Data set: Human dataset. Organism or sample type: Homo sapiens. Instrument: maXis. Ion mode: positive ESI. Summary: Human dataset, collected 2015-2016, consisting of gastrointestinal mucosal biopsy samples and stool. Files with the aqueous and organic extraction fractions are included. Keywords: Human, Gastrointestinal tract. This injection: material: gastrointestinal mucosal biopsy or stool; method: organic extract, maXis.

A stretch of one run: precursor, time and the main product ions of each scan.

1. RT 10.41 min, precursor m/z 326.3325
98.9570 <4>, 145.1316 <4>, 149.1315 <5>, 170.9897 <4>, 172.1667 <4>, 210.9916 <5>, 221.0941 <5>, 228.0881 <5>, 243.8832 <5>, 251.8992 <5>, 256.2563 <46>, 257.2596 <9>, 258.2662 <5>, 279.8957 <5>, 281.9927 <5>, 284.2939 <6>, 285.2700 <9>, 326.3328 <100>

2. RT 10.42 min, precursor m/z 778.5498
124.9970 <6>, 135.1144 <6>, 146.9760 <12>, 184.0682 <100>, 185.0719 <10>, 264.2585 <5>, 307.2905 <5>, 361.2649 <10>, 385.2603 <7>, 387.2780 <40>, 388.2809 <15>, 389.2923 <7>, 392.2794 <7>, 502.4799 <4>, 599.4807 <8>, 637.5312 <7>, 723.4669 <7>, 775.5768 <4>

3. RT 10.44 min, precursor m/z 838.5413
146.9789 <15>, 184.0706 <100>, 185.0711 <9>, 579.5223 <6>, 629.5458 <5>, 651.5155 <12>, 652.5238 <7>, 653.5293 <9>, 655.4783 <35>, 656.4837 <14>, 657.4874 <6>, 775.5045 <4>, 779.4680 <26>, 780.4733 <13>, 834.5744 <6>, 835.5847 <5>, 836.5870 <9>, 838.5355 <17>

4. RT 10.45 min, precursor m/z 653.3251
50.0293 <7>, 123.1124 <8>, 138.0524 <7>, 184.0707 <13>, 190.0978 <7>, 195.1156 <8>, 203.1073 <8>, 236.2387 <8>, 260.2261 <8>, 308.3328 <8>, 312.1455 <8>, 337.1858 <10>, 339.1497 <7>, 353.1832 <12>, 361.1666 <8>, 408.2970 <7>, 637.3332 <7>, 653.3254 <100>

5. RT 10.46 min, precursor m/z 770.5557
95.0825 <2>, 131.0823 <3>, 146.9788 <4>, 163.1452 <4>, 184.0704 <100>, 185.0729 <5>, 289.2455 <3>, 332.2886 <4>, 341.2986 <6>, 363.2813 <3>, 627.5250 <4>, 628.5261 <3>, 629.5387 <52>, 630.5416 <20>, 631.5426 <4>

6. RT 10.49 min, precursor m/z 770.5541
97.0983 <3>, 107.0835 <4>, 109.0979 <3>, 121.0976 <3>, 124.9980 <6>, 137.1279 <3>, 146.9800 <5>, 163.1451 <5>, 184.0705 <100>, 185.0735 <4>, 332.2903 <5>, 341.3002 <6>, 342.3006 <4>, 363.2800 <4>, 627.5233 <10>, 629.5377 <82>, 630.5404 <42>, 631.5463 <10>

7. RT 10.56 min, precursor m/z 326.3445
102.0958 <5>, 116.1075 <7>, 139.1208 <6>, 144.1426 <5>, 158.1543 <5>, 163.1477 <6>, 185.8568 <6>, 186.0330 <5>, 187.0185 <5>, 245.8787 <7>, 256.2642 <6>, 259.0959 <6>, 265.0878 <6>, 284.2996 <33>, 284.3451 <5>, 285.2963 <6>, 324.3318 <7>, 326.3446 <100>

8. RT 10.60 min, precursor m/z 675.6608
97.0979 <5>, 111.1141 <5>, 114.0884 <5>, 135.1129 <9>, 139.1090 <4>, 142.1202 <4>, 149.1293 <8>, 156.1344 <5>, 163.1439 <4>, 170.1510 <5>, 191.1755 <4>, 198.1809 <7>, 303.2988 <19>, 304.3021 <4>, 321.3083 <33>, 322.3135 <6>, 338.3347 <100>, 339.3369 <32>

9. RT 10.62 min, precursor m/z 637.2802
105.0710 <3>, 147.1117 <6>, 151.0128 <4>, 175.0069 <3>, 181.0196 <4>, 184.0697 <6>, 215.1260 <4>, 239.0409 <4>, 264.2567 <4>, 269.1560 <5>, 271.1954 <3>, 301.1329 <8>, 340.0591 <3>, 393.0737 <4>, 449.1338 <25>, 450.1299 <11>, 581.2249 <19>, 637.2809 <100>

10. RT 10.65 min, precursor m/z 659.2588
126.0502 <13>, 127.1427 <8>, 133.0552 <8>, 138.0491 <24>, 168.0578 <10>, 184.0637 <21>, 204.0788 <8>, 264.2559 <24>, 265.2632 <13>, 338.1724 <8>, 347.1723 <8>, 502.4691 <8>, 520.4875 <10>, 521.3716 <8>, 548.5172 <8>, 588.5734 <8>, 639.2792 <8>, 659.2593 <100>

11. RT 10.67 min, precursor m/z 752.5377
117.0677 <5>, 119.0815 <7>, 121.0974 <8>, 131.0806 <5>, 133.0983 <8>, 184.0685 <97>, 185.0710 <12>, 203.1740 <14>, 269.2199 <9>, 294.3091 <12>, 307.2908 <16>, 330.2694 <6>, 361.2644 <100>, 362.2668 <34>, 392.2811 <32>, 393.2842 <8>, 611.5234 <9>, 613.5404 <5>

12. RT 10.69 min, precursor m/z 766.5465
107.0808 <5>, 109.0985 <6>, 146.9775 <10>, 184.0693 <52>, 185.0721 <5>, 186.0737 <8>, 267.2618 <7>, 332.2832 <8>, 341.2953 <15>, 389.2931 <9>, 587.4850 <6>, 627.5161 <24>, 628.5172 <11>, 629.5311 <100>, 630.5300 <8>, 707.4823 <6>, 708.4794 <9>, 709.4883 <7>

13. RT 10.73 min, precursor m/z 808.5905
146.9835 <22>, 184.0758 <100>, 185.0797 <3>, 603.5403 <6>, 604.5435 <3>, 625.5218 <18>, 626.5258 <5>, 749.5148 <14>, 750.5177 <5>, 808.5898 <17>

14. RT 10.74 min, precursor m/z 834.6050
109.1044 <3>, 146.9829 <30>, 184.0753 <100>, 185.0773 <5>, 204.0883 <5>, 267.2738 <4>, 341.3072 <4>, 629.5580 <10>, 649.5204 <9>, 651.5373 <38>, 652.5408 <12>, 653.5494 <7>, 655.5019 <4>, 775.5322 <20>, 776.5356 <11>, 777.5373 <4>, 832.5922 <6>, 834.6028 <31>

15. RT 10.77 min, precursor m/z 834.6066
125.0034 <4>, 146.9834 <37>, 184.0758 <100>, 185.0785 <5>, 204.0893 <5>, 208.0007 <5>, 629.5573 <11>, 630.5568 <5>, 649.5228 <8>, 651.5383 <25>, 652.5396 <9>, 664.6285 <3>, 773.5242 <3>, 775.5330 <16>, 776.5378 <9>, 777.5431 <4>, 832.5849 <6>, 834.6075 <26>

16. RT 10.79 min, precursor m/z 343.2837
86.0988 <6>, 91.0502 <6>, 98.9855 <6>, 124.9995 <26>, 138.1263 <6>, 168.1517 <6>, 174.9885 <6>, 184.0727 <100>, 185.0771 <10>, 186.0763 <6>, 202.9923 <6>, 236.2374 <5>, 256.2542 <8>, 256.3094 <5>, 264.2268 <6>, 264.2667 <57>, 265.2689 <19>, 267.0940 <6>

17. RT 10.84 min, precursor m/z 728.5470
135.1137 <8>, 146.9809 <13>, 184.0712 <33>, 337.2680 <51>, 339.2837 <100>, 340.2859 <28>, 390.2727 <15>, 392.2825 <8>, 542.4819 <56>, 543.4869 <23>, 544.4935 <10>, 587.5310 <11>, 591.5233 <10>, 666.4728 <37>, 667.4747 <25>, 668.4801 <9>, 725.5441 <22>, 726.5509 <14>

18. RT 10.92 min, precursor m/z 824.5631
124.9981 <3>, 146.9791 <5>, 184.0708 <100>, 185.0736 <8>, 341.2990 <3>, 603.5253 <3>, 604.5243 <3>, 638.4791 <3>, 639.4799 <4>, 640.4944 <3>, 641.4987 <13>, 642.5035 <6>, 765.4852 <7>, 766.4922 <5>, 767.4924 <2>, 806.5413 <2>, 822.6182 <3>, 824.5627 <11>

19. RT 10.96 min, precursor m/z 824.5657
124.9997 <3>, 146.9798 <8>, 184.0712 <100>, 185.0729 <11>, 267.2634 <2>, 603.5262 <7>, 639.4895 <3>, 641.5008 <17>, 642.5046 <9>, 765.4910 <9>, 766.4999 <8>, 767.5048 <4>, 806.5532 <2>, 822.6209 <2>, 824.5654 <14>

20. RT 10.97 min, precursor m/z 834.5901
138.0532 <5>, 146.9808 <100>, 184.0721 <100>, 185.0752 <6>, 204.0854 <9>, 491.2466 <7>, 629.5446 <21>, 630.5497 <8>, 649.5104 <5>, 650.5140 <5>, 651.5260 <86>, 652.5314 <29>, 653.5382 <10>, 775.5165 <51>, 776.5217 <29>, 777.5181 <11>, 832.5751 <8>, 834.5890 <85>

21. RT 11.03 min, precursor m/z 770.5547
124.9986 <3>, 146.9792 <9>, 163.1462 <3>, 184.0708 <100>, 185.0766 <3>, 267.2639 <3>, 332.2900 <3>, 341.3005 <3>, 361.2665 <8>, 363.2833 <3>, 627.5229 <5>, 628.5283 <3>, 629.5380 <49>, 630.5404 <22>, 631.5479 <3>, 709.4966 <8>, 768.5725 <4>, 770.5557 <3>

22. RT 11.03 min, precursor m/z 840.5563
146.9798 <16>, 184.0705 <100>, 185.0724 <8>, 304.0854 <6>, 569.4067 <11>, 579.5242 <6>, 639.4846 <9>, 641.4889 <5>, 653.5386 <8>, 654.5375 <11>, 657.4919 <8>, 693.3997 <14>, 694.3989 <8>, 752.4723 <21>, 753.4718 <11>, 763.4667 <6>, 781.4800 <7>, 840.5589 <10>

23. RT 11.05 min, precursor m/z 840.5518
146.9791 <16>, 184.0695 <100>, 185.0727 <10>, 304.0833 <5>, 528.3253 <6>, 569.4014 <10>, 570.4057 <6>, 652.5227 <6>, 653.5283 <10>, 654.5345 <5>, 657.4895 <15>, 693.3892 <17>, 752.4606 <15>, 753.4673 <12>, 781.4712 <5>, 836.5872 <5>, 837.5902 <5>, 840.5571 <9>

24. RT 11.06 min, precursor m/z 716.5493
124.9977 <3>, 184.0694 <100>, 185.0741 <2>, 252.2628 <11>, 253.2654 <3>, 264.2632 <52>, 265.2654 <10>, 266.2712 <2>, 282.2721 <7>, 506.4821 <4>, 507.4880 <3>, 518.4811 <13>, 519.4855 <5>, 520.4933 <3>, 536.4895 <8>, 537.4955 <2>, 577.5023 <3>, 698.5395 <4>

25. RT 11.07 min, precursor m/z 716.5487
124.9978 <2>, 184.0695 <100>, 252.2628 <20>, 253.2672 <4>, 264.2627 <79>, 265.2661 <20>, 266.2727 <3>, 272.2529 <4>, 282.2735 <13>, 506.4806 <7>, 518.4806 <19>, 519.4827 <7>, 520.4931 <5>, 536.4910 <15>, 537.4933 <5>, 577.5043 <3>, 698.5391 <8>, 699.5428 <3>

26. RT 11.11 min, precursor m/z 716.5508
184.0698 <60>, 247.2365 <3>, 252.2632 <21>, 253.2667 <3>, 264.2635 <100>, 265.2661 <20>, 266.2724 <2>, 272.2518 <5>, 282.2724 <13>, 506.4810 <9>, 507.4839 <3>, 518.4813 <31>, 519.4849 <11>, 520.4929 <6>, 536.4916 <16>, 537.4940 <6>, 698.5364 <7>, 699.5429 <3>

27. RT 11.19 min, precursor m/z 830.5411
146.9794 <18>, 184.0714 <100>, 185.0720 <8>, 186.0746 <3>, 204.0853 <2>, 304.0891 <2>, 629.5433 <7>, 644.4205 <4>, 650.5720 <2>, 651.5223 <13>, 686.4625 <3>, 687.4711 <3>, 773.4987 <2>, 774.5596 <2>, 775.5148 <14>

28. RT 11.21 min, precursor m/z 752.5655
131.0878 <5>, 133.1042 <4>, 135.1177 <4>, 184.0753 <100>, 185.0781 <13>, 186.0793 <6>, 203.1809 <7>, 294.3174 <7>, 307.3029 <11>, 308.3037 <5>, 330.2813 <5>, 361.2777 <56>, 362.2816 <19>, 389.3095 <4>, 392.2956 <21>, 611.5443 <6>, 613.5596 <10>, 614.5621 <4>

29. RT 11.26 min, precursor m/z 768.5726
121.0993 <8>, 146.9791 <39>, 184.0710 <94>, 239.2330 <7>, 267.2628 <8>, 310.3037 <7>, 341.3013 <21>, 389.2990 <11>, 563.5296 <23>, 564.5336 <11>, 627.5233 <20>, 628.5216 <10>, 629.5392 <100>, 630.5413 <38>, 631.5449 <7>, 709.5021 <55>, 710.5050 <26>, 768.5710 <47>

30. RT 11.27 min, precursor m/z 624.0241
393.9651 <3>, 455.9803 <3>, 475.9864 <3>, 477.9814 <5>, 539.9987 <14>, 558.0060 <4>, 622.0201 <100>, 624.0237 <2>

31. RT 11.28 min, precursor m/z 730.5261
184.0711 <100>, 185.0744 <8>, 337.2683 <14>, 338.2715 <3>, 339.2842 <11>, 340.2874 <3>, 392.2867 <3>, 587.5268 <2>, 591.5239 <3>, 730.5261 <4>

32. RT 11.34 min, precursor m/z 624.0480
393.9789 <4>, 413.9872 <2>, 455.9974 <3>, 476.0065 <3>, 478.0002 <5>, 540.0189 <12>, 558.0294 <3>, 622.0453 <100>, 624.0483 <3>

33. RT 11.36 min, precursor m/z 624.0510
289.9521 <2>, 331.9656 <2>, 393.9822 <5>, 413.9874 <3>, 415.9841 <3>, 456.0001 <4>, 476.0079 <3>, 478.0051 <6>, 540.0217 <13>, 541.0261 <3>, 558.0336 <5>, 622.0482 <100>, 624.0532 <3>

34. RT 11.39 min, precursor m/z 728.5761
109.1045 <2>, 121.1030 <3>, 125.0028 <3>, 155.0142 <2>, 184.0786 <100>, 185.0812 <5>, 263.2451 <3>, 294.3239 <4>, 305.2883 <2>, 307.3068 <5>, 337.2825 <35>, 338.2868 <8>, 339.2979 <22>, 340.3004 <5>, 390.2868 <4>, 392.3026 <7>, 587.5530 <4>, 588.5581 <2>

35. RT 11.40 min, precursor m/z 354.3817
88.0771 <2>, 97.0673 <2>, 125.0024 <2>, 132.8623 <2>, 158.1606 <2>, 173.1869 <2>, 184.0781 <4>, 185.0829 <3>, 200.2102 <2>, 221.1563 <2>, 230.1541 <2>, 283.7768 <2>, 284.1587 <2>, 284.3025 <37>, 285.3060 <12>, 312.3327 <3>, 339.2593 <2>, 354.3821 <100>

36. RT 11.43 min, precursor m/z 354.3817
102.0924 <8>, 123.1394 <3>, 143.9897 <3>, 144.1418 <4>, 148.0902 <4>, 158.1602 <7>, 172.1757 <6>, 184.0777 <5>, 186.1848 <5>, 234.1622 <3>, 244.1211 <3>, 276.0708 <2>, 284.3009 <42>, 285.3033 <12>, 286.3177 <4>, 302.3122 <4>, 312.3338 <2>, 354.3816 <100>

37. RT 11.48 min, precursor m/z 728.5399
109.0971 <5>, 121.0983 <6>, 135.1128 <8>, 184.0695 <100>, 263.2329 <5>, 278.2759 <7>, 294.3084 <7>, 306.2718 <5>, 307.2914 <16>, 337.2660 <96>, 338.2682 <29>, 339.2807 <52>, 340.2841 <12>, 365.2991 <5>, 390.2675 <13>, 392.2845 <18>, 393.2867 <7>, 587.5237 <11>

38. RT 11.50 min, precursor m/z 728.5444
121.1003 <5>, 135.1138 <5>, 137.1297 <6>, 184.0704 <75>, 185.0737 <5>, 263.2332 <6>, 294.3083 <6>, 306.2725 <5>, 307.2933 <11>, 308.2945 <5>, 337.2678 <100>, 338.2724 <18>, 339.2837 <45>, 340.2860 <8>, 390.2704 <6>, 392.2851 <19>, 587.5277 <7>, 588.5328 <4>

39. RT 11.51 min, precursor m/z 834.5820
124.9961 <3>, 146.9792 <25>, 184.0701 <100>, 185.0730 <9>, 186.0746 <2>, 629.5377 <8>, 630.5419 <3>, 649.5031 <3>, 651.5193 <18>, 652.5231 <9>, 653.5286 <3>, 775.5078 <15>, 776.5110 <7>, 831.5583 <2>, 832.5613 <2>, 834.5816 <18>

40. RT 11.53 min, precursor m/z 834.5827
146.9798 <26>, 184.0711 <100>, 185.0738 <11>, 186.0744 <3>, 222.0862 <3>, 491.2510 <2>, 629.5400 <5>, 630.5438 <4>, 649.5009 <2>, 651.5215 <18>, 652.5222 <8>, 653.5293 <3>, 775.5100 <13>, 776.5117 <7>, 831.5517 <4>, 832.5630 <4>, 834.5834 <18>

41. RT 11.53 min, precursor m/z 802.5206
146.9791 <15>, 184.0707 <100>, 185.0735 <7>, 186.0746 <3>, 597.4761 <3>, 619.4581 <20>, 620.4619 <9>, 621.4677 <3>, 743.4490 <11>, 744.4511 <5>, 800.5911 <2>, 802.5196 <13>

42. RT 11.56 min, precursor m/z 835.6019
146.9825 <28>, 184.0741 <100>, 185.0788 <8>, 186.0788 <3>, 341.3097 <2>, 629.5483 <6>, 630.5560 <3>, 650.5820 <3>, 651.5342 <20>, 652.5369 <8>, 653.5419 <6>, 775.5248 <11>, 776.5280 <5>, 832.5762 <3>, 835.6047 <13>

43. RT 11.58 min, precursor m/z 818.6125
125.0023 <8>, 138.0582 <6>, 146.9842 <6>, 184.0775 <100>, 185.0809 <19>, 186.0813 <10>, 204.0890 <6>, 337.2813 <7>, 385.2783 <7>, 629.5607 <5>, 630.5627 <11>, 631.5667 <4>, 633.5869 <6>, 634.5902 <4>, 759.5438 <6>, 760.5464 <6>, 814.6346 <4>, 818.6141 <7>

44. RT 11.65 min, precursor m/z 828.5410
133.1000 <2>, 146.9806 <25>, 184.0719 <100>, 185.0753 <7>, 204.0812 <2>, 337.2700 <3>, 490.2369 <3>, 623.4951 <6>, 624.4966 <3>, 645.4786 <35>, 646.4816 <18>, 647.4833 <5>, 769.4681 <18>, 770.4723 <6>, 771.4759 <4>, 808.5745 <4>, 809.5682 <3>, 828.5399 <23>

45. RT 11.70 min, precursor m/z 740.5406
123.1198 <4>, 146.9849 <11>, 184.0773 <100>, 185.0804 <6>, 245.2315 <3>, 263.2439 <6>, 266.2923 <4>, 306.2831 <6>, 307.2925 <3>, 337.2820 <3>, 338.2854 <3>, 529.2341 <5>, 599.5129 <22>, 600.5190 <8>, 601.5248 <12>, 602.5306 <4>, 603.5430 <21>, 683.5100 <5>

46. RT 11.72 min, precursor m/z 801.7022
125.0029 <2>, 146.9855 <12>, 184.0785 <100>, 185.0814 <5>, 599.5179 <5>, 621.4988 <10>, 622.5035 <3>, 745.4971 <6>, 746.4935 <2>

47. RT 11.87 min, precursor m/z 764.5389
125.0021 <3>, 146.9857 <8>, 184.0775 <100>, 185.0807 <9>, 186.0839 <2>, 239.2423 <2>, 313.2779 <3>, 385.2829 <2>, 563.5496 <2>, 583.4789 <4>, 623.5154 <36>, 624.5200 <14>, 625.5222 <5>, 627.5439 <3>, 707.4766 <4>, 709.5287 <4>, 761.5990 <2>, 762.6086 <3>

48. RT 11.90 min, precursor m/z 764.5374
105.0712 <2>, 109.1034 <3>, 125.0022 <2>, 131.0866 <2>, 146.9850 <6>, 184.0774 <100>, 185.0800 <8>, 186.0814 <4>, 239.2424 <5>, 313.2813 <3>, 385.2843 <3>, 563.5530 <2>, 583.4805 <3>, 623.5147 <38>, 624.5187 <19>, 625.5240 <6>, 707.4773 <2>, 709.5297 <4>

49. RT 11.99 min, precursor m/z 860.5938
124.9973 <5>, 146.9787 <29>, 184.0700 <100>, 185.0722 <7>, 186.0724 <5>, 283.0130 <8>, 313.2686 <5>, 314.2681 <5>, 601.5011 <9>, 602.5123 <7>, 603.5171 <6>, 655.5503 <7>, 672.4377 <5>, 677.5342 <19>, 678.5359 <6>, 801.5202 <14>, 802.5230 <5>, 860.5903 <15>

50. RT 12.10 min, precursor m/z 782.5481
124.9962 <12>, 184.0717 <100>, 185.0714 <37>, 186.0722 <5>, 496.3233 <2>, 782.5463 <26>

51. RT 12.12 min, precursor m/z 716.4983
95.0814 <6>, 109.0969 <4>, 123.1127 <4>, 147.1112 <2>, 175.1420 <2>, 184.0688 <7>, 239.2306 <7>, 263.2278 <9>, 282.2694 <3>, 306.2685 <6>, 313.2643 <4>, 337.2614 <5>, 339.2788 <3>, 575.4843 <100>, 576.4877 <41>, 577.4922 <12>, 578.4946 <3>

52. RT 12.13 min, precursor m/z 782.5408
104.1026 <3>, 124.9952 <16>, 166.0559 <2>, 184.0706 <100>, 185.0697 <54>, 186.0706 <7>, 496.3192 <3>, 782.5392 <31>

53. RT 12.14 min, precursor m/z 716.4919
95.0825 <4>, 107.0820 <2>, 109.0967 <6>, 123.1112 <2>, 137.1269 <2>, 147.1098 <2>, 184.0646 <8>, 239.2270 <7>, 263.2256 <8>, 306.2679 <7>, 313.2585 <6>, 337.2590 <6>, 575.4788 <100>, 576.4814 <40>, 577.4853 <12>, 578.4931 <3>

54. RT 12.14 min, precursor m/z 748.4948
119.0808 <4>, 133.0958 <3>, 135.1120 <3>, 184.0659 <100>, 185.0692 <5>, 266.2741 <4>, 279.2558 <5>, 354.2619 <3>, 361.2594 <7>, 364.2456 <11>, 385.2572 <49>, 386.2604 <17>, 603.5031 <2>, 604.5074 <8>, 605.5223 <8>, 606.5273 <3>, 607.4796 <3>, 746.5723 <6>

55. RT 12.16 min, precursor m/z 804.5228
124.9941 <2>, 146.9772 <26>, 184.0678 <100>, 185.0708 <3>, 313.2615 <4>, 489.2192 <2>, 599.4852 <6>, 600.4868 <3>, 621.4648 <37>, 622.4680 <18>, 623.4702 <5>, 745.4514 <22>, 746.4534 <12>, 747.4564 <3>, 804.5250 <28>

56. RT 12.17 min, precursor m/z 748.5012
107.0823 <3>, 119.0823 <3>, 121.0956 <3>, 135.1115 <4>, 184.0678 <100>, 185.0700 <7>, 266.2754 <6>, 279.2598 <7>, 361.2630 <7>, 364.2484 <13>, 385.2612 <49>, 386.2646 <19>, 392.2800 <3>, 604.5134 <9>, 605.5241 <13>, 606.5343 <4>, 607.4904 <5>, 746.5767 <4>

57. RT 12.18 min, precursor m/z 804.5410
124.9982 <2>, 146.9801 <21>, 184.0719 <100>, 185.0738 <3>, 313.2694 <4>, 489.2293 <3>, 599.4949 <5>, 600.5010 <3>, 621.4763 <25>, 622.4795 <10>, 623.4852 <2>, 745.4682 <15>, 746.4700 <7>, 804.5411 <16>

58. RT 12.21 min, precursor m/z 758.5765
98.9844 <2>, 104.1077 <3>, 125.0010 <17>, 166.0636 <2>, 184.0795 <100>, 185.0788 <49>, 186.0795 <6>, 496.3422 <3>, 758.5767 <28>

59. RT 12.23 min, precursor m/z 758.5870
98.9860 <2>, 104.1087 <2>, 125.0024 <16>, 166.0658 <2>, 184.0817 <100>, 185.0809 <51>, 186.0815 <7>, 496.3484 <3>, 758.5857 <26>

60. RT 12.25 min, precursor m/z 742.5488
109.1034 <6>, 111.1197 <7>, 121.1036 <6>, 123.1198 <6>, 135.1208 <7>, 149.1361 <6>, 184.0765 <54>, 263.2431 <10>, 265.2580 <17>, 306.2829 <10>, 337.2762 <6>, 339.2925 <8>, 599.5128 <10>, 601.5295 <100>, 602.5323 <59>, 603.5430 <48>, 604.5482 <14>, 605.5607 <12>
